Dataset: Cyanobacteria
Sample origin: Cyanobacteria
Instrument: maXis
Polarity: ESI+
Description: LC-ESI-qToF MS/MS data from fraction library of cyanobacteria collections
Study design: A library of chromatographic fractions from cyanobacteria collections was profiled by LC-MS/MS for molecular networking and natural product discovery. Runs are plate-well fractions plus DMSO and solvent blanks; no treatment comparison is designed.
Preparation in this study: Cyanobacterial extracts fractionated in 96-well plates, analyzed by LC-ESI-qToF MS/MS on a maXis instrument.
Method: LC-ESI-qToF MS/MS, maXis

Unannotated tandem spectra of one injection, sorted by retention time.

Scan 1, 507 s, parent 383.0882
381.2782 100
313.2090 98
323.1739 82
381.2393 71
181.2263 59
209.9448 59
301.1989 59
353.1866 54
205.2008 52
161.1272 51

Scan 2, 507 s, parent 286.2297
284.2959 100
284.3267 71
129.0967 41
137.0967 39
246.1150 33
189.1634 31
141.9630 29
267.1543 29
147.1132 27
201.1408 27

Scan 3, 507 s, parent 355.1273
335.2902 100
125.1345 69
325.2098 67
313.1755 59
135.1233 58
194.1303 57
353.3250 56
295.1955 55
307.3080 53
277.2796 52

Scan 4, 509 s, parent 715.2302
383.1957 100
385.1922 55
355.2267 49
384.1993 20
356.2321 16
357.2211 12
386.1898 10
219.1314 7
371.2161 7
288.9274 7

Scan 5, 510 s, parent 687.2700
355.2279 100
356.2292 33
684.4245 12
683.4297 7
451.2076 7
241.0707 6
657.4536 6
442.2320 6
347.1719 6
616.3475 6

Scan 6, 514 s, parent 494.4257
492.5579 100
255.9455 89
491.2976 85
158.9672 82
435.2927 76
267.1642 73
258.9533 68
288.9239 68
463.3962 68
233.2262 66

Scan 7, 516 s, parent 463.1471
214.2600 100
421.3079 94
225.1704 86
419.2955 78
439.2206 77
461.4132 75
425.3793 74
264.9308 69
288.9176 69
269.1649 68

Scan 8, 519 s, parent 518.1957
147.0043 100
250.0859 91
515.3240 88
231.1788 82
327.9243 79
352.2889 77
357.3381 77
501.3735 75
111.0431 74
267.0529 72

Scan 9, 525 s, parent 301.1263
258.2518 100
257.2480 38
240.2404 21
239.2363 19
259.2525 13
275.2536 11
283.1719 8
277.2643 8
299.1992 7
188.9965 6

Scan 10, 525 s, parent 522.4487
270.3204 100
503.3059 96
101.0797 73
519.2479 72
384.1722 71
519.2887 71
367.1712 70
520.5892 70
428.3495 68
187.1543 62

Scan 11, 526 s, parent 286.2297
243.2575 100
201.1155 77
107.0844 68
268.3049 66
111.1167 65
269.3022 63
158.1202 62
238.1847 58
247.1683 58
155.1515 55

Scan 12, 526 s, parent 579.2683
301.2127 100
302.2146 19
143.8585 4
577.3126 3
293.2090 3
181.0656 3
248.1391 3
319.7353 3
555.2157 3
301.1437 3
